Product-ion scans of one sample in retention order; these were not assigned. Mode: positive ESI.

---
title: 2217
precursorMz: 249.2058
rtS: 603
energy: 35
ions:
  101.078: 7
  115.077: 34
  117.075: 13
  173.038: 100
  175.071: 5
  231.129: 11

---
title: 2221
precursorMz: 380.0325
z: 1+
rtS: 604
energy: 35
ions:
  311.925: 100

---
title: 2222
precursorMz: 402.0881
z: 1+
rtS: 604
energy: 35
ions:
  148.124: 24
  164.086: 19
  180.213: 16
  205.134: 24
  223.145: 5
  240.244: 100
  252.121: 7
  270.073: 7
  295.958: 9
  312.375: 54
  342.069: 8
  356.138: 15
  373.958: 20
  383.668: 17

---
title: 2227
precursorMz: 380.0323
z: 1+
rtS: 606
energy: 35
ions:
  311.928: 100

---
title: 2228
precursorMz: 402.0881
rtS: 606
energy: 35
ions:
  240.265: 54
  326.267: 8
  339.780: 8
  340.834: 15
  358.299: 7
  367.182: 12
  383.415: 100
  384.112: 15
  385.943: 36
  394.260: 18

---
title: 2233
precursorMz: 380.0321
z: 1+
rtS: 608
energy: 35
ions:
  311.970: 100

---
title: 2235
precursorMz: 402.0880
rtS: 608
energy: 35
ions:
  187.455: 100
  228.091: 53
  240.370: 99
  374.067: 18
  383.416: 15

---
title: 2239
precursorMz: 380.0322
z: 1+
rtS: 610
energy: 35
ions:
  311.946: 100

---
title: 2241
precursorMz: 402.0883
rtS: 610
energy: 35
ions:
  174.098: 13
  178.175: 15
  192.791: 11
  195.209: 11
  240.219: 100
  241.286: 57
  311.214: 15
  341.082: 21
  366.206: 40
  383.804: 74
  387.008: 68
  393.873: 22

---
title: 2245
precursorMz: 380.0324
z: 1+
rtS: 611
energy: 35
ions:
  311.938: 100

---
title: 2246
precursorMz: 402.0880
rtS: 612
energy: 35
ions:
  195.061: 34
  285.219: 33
  356.256: 30
  357.325: 27
  358.151: 31
  384.415: 51
  385.450: 100
  387.371: 84

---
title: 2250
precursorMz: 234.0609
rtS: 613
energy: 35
ions:
  95.036: 7
  128.128: 5
  137.105: 10
  145.908: 5
  162.108: 6
  172.023: 9
  188.122: 22
  189.212: 13
  190.229: 59
  192.114: 24
  193.048: 40
  198.248: 12
  199.238: 11
  202.117: 15
  206.112: 46
  207.107: 11
  215.256: 13
  216.244: 100
  217.273: 48

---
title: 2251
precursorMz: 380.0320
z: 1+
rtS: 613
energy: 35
ions:
  311.939: 100

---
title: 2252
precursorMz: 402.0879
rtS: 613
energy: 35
ions:
  163.058: 7
  194.875: 51
  210.191: 18
  236.212: 13
  240.277: 100
  268.989: 47
  282.352: 18
  328.362: 29
  352.198: 13
  358.246: 21
  384.156: 15
  387.093: 24

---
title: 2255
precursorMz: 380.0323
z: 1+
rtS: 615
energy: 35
ions:
  311.966: 100

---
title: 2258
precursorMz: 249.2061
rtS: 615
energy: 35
ions:
  114.964: 38
  117.153: 14
  173.193: 100
  175.095: 11
  231.182: 9

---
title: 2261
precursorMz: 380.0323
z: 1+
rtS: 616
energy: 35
ions:
  311.963: 100

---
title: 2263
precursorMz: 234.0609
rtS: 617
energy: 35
ions:
  116.074: 16
  119.088: 8
  144.929: 13
  151.050: 9
  157.042: 12
  159.150: 10
  159.939: 9
  162.191: 21
  172.153: 9
  175.039: 9
  175.801: 9
  187.994: 52
  193.121: 100
  196.909: 21
  199.044: 14
  203.982: 13
  206.132: 8
  211.082: 10
  216.131: 64
  217.227: 69
  219.043: 10
  225.150: 89

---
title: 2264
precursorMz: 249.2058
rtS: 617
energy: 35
ions:
  101.070: 6
  115.115: 28
  117.130: 12
  173.042: 100
  175.190: 5
  231.018: 10

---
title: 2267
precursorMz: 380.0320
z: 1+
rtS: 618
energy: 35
ions:
  311.928: 100

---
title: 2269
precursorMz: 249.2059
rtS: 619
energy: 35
ions:
  101.080: 6
  115.068: 39
  117.101: 14
  173.060: 100
  175.098: 9
  230.937: 10

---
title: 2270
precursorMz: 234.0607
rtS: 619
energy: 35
ions:
  121.895: 8
  124.116: 13
  133.176: 15
  161.125: 19
  163.209: 9
  170.216: 14
  175.213: 32
  187.181: 37
  188.033: 22
  197.936: 17
  203.791: 16
  206.099: 78
  207.064: 40
  210.932: 26
  217.111: 100
  218.218: 14
  218.877: 17

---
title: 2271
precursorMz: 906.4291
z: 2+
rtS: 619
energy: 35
ions:
  581.179: 100
  733.276: 17
  807.949: 84
  878.861: 27

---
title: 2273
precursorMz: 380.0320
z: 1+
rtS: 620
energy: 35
ions:
  311.933: 100

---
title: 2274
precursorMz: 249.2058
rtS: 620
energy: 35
ions:
  115.075: 38
  116.958: 15
  173.122: 100
  175.134: 20
  193.154: 7
  203.119: 6
  219.845: 6
  231.114: 34

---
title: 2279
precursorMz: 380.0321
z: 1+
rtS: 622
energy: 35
ions:
  311.927: 100

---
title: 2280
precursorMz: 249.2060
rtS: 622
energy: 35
ions:
  101.074: 6
  115.008: 29
  117.129: 11
  173.019: 100
  175.055: 6
  231.109: 11

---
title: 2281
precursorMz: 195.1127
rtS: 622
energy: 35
ions:
  109.112: 6
  119.115: 4
  122.992: 16
  133.149: 53
  136.148: 10
  138.934: 7
  149.182: 8
  151.153: 28
  154.055: 81
  163.101: 29
  167.045: 22
  172.109: 14
  177.074: 100
  180.053: 19

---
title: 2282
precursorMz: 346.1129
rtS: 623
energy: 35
ions:
  137.080: 46
  154.191: 100
  184.077: 92
  271.067: 5
  278.178: 8
  316.043: 5
  328.127: 24

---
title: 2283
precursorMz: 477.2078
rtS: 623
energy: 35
ions:
  137.177: 28
  154.058: 83
  162.148: 100

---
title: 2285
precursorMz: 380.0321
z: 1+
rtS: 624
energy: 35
ions:
  311.908: 100

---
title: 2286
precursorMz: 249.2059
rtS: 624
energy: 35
ions:
  101.048: 7
  115.085: 33
  117.094: 14
  173.064: 100
  175.051: 9
  231.009: 11

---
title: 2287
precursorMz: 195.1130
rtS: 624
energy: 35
ions:
  138.084: 100
  177.187: 4

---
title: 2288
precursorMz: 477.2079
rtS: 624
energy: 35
ions:
  144.146: 5
  154.157: 76
  162.120: 100

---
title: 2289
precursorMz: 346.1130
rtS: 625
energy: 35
ions:
  137.162: 25
  154.143: 71
  184.071: 100
  271.117: 5
  278.187: 5
  328.134: 16

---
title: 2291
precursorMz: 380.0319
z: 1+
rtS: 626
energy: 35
ions:
  311.914: 100

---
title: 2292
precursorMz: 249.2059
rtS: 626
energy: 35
ions:
  101.051: 5
  173.096: 100
  174.968: 7
  231.233: 7

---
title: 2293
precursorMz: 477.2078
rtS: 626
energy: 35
ions:
  137.151: 23
  144.172: 4
  154.159: 72
  162.081: 100

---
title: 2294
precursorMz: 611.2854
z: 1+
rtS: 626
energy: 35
ions:
  195.112: 14
  196.078: 11
  236.271: 5
  237.234: 4
  365.120: 6
  366.185: 10
  367.188: 12
  368.204: 5
  369.223: 6
  370.264: 8
  397.255: 28
  398.241: 65
  399.228: 80
  437.176: 8
  438.151: 11
  448.250: 14
  449.227: 60
  450.207: 100
  579.294: 40
  593.331: 5

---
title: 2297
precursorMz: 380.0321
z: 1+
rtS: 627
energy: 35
ions:
  311.942: 100

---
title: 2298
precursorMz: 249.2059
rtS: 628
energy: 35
ions:
  117.049: 18
  173.182: 100
  175.017: 13
  231.120: 11

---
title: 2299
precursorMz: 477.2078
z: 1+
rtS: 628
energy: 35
ions:
  137.133: 29
  144.180: 6
  154.131: 74
  162.189: 100

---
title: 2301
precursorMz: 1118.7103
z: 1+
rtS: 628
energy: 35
ions:
  648.384: 100
  1100.646: 47

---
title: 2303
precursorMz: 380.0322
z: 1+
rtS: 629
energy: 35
ions:
  311.933: 100

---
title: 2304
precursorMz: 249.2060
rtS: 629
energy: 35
ions:
  114.972: 34
  117.021: 12
  173.031: 100
  175.055: 7
  231.042: 9

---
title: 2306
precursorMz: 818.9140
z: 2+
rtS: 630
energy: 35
ions:
  472.323: 9
  666.070: 13
  679.817: 27
  680.489: 27
  687.769: 8
  723.111: 7
  736.567: 81
  744.251: 9
  744.979: 8
  777.760: 33
  778.603: 27
  786.602: 100
  787.432: 17
  800.924: 8
  801.593: 12
  994.347: 9
  1065.453: 16
  1066.501: 8
  1164.536: 40
  1165.527: 20
  1221.477: 16
  1222.525: 10

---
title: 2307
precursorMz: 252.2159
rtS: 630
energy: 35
ions:
  207.155: 100
  234.096: 5

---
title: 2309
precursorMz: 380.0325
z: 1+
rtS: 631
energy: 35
ions:
  311.923: 100

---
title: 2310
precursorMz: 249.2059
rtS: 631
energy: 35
ions:
  101.102: 6
  115.029: 34
  117.138: 14
  173.038: 100
  175.041: 5
  231.107: 9

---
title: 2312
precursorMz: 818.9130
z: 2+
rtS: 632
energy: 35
ions:
  472.219: 7
  665.944: 15
  679.753: 33
  680.479: 28
  722.562: 12
  736.538: 61
  737.496: 8
  744.414: 10
  745.041: 7
  777.824: 37
  778.545: 26
  786.603: 100
  787.442: 18
  800.681: 7
  801.608: 10
  809.711: 7
  994.472: 10
  1065.446: 16
  1164.432: 34
  1165.481: 21
  1221.589: 12
  1222.523: 8

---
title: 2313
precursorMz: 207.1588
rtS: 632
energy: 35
ions:
  89.044: 24
  133.169: 53
  145.167: 34
  151.063: 100
  189.107: 19

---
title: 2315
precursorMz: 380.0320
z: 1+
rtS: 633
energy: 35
ions:
  311.960: 100

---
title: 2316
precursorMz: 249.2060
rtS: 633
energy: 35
ions:
  115.061: 36
  116.995: 15
  173.007: 100
  231.006: 10

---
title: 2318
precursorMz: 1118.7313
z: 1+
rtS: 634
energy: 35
ions:
  484.381: 45
  1100.698: 100

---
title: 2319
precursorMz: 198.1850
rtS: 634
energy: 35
ions:
  72.096: 15
  83.120: 100
  95.096: 48
  97.124: 89
  100.127: 47
  105.076: 8
  114.087: 22
  124.077: 9
  127.055: 4
  135.120: 12
  152.089: 4
  154.081: 6
  163.189: 25
  180.202: 58
  181.110: 7

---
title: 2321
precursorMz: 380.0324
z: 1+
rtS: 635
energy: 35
ions:
  311.900: 100

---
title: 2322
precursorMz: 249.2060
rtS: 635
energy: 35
ions:
  115.113: 34
  117.084: 13
  173.037: 100
  175.126: 8
  231.072: 6

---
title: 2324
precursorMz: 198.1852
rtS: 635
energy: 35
ions:
  81.075: 58
  85.090: 14
  86.026: 22
  97.118: 100
  97.975: 4
  100.137: 29
  107.054: 74
  111.114: 33
  121.116: 56
  128.145: 26
  139.120: 7
  154.077: 7
  156.111: 14
  157.084: 6
  163.162: 20
  180.023: 61
  181.149: 9

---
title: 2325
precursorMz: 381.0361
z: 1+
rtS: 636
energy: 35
ions:
  311.992: 30
  312.983: 100

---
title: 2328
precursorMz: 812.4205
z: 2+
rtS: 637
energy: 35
ions:
  666.396: 7
  667.433: 14
  680.514: 39
  681.394: 45
  723.753: 16
  729.026: 7
  737.043: 62
  737.955: 100
  789.417: 27
  794.290: 6
  795.054: 15
  803.096: 6
  1066.482: 7
  1067.564: 5
  1068.510: 4
  1165.506: 11
  1166.504: 10
  1167.444: 15
  1223.432: 7
  1224.560: 6

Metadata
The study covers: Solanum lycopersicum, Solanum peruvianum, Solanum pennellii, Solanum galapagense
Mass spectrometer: LTQ-FT (Thermo Fisher Scientific)
Sample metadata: organism: Solanum peruvianum; cultivar: LA0372; tissue: fruit
Study: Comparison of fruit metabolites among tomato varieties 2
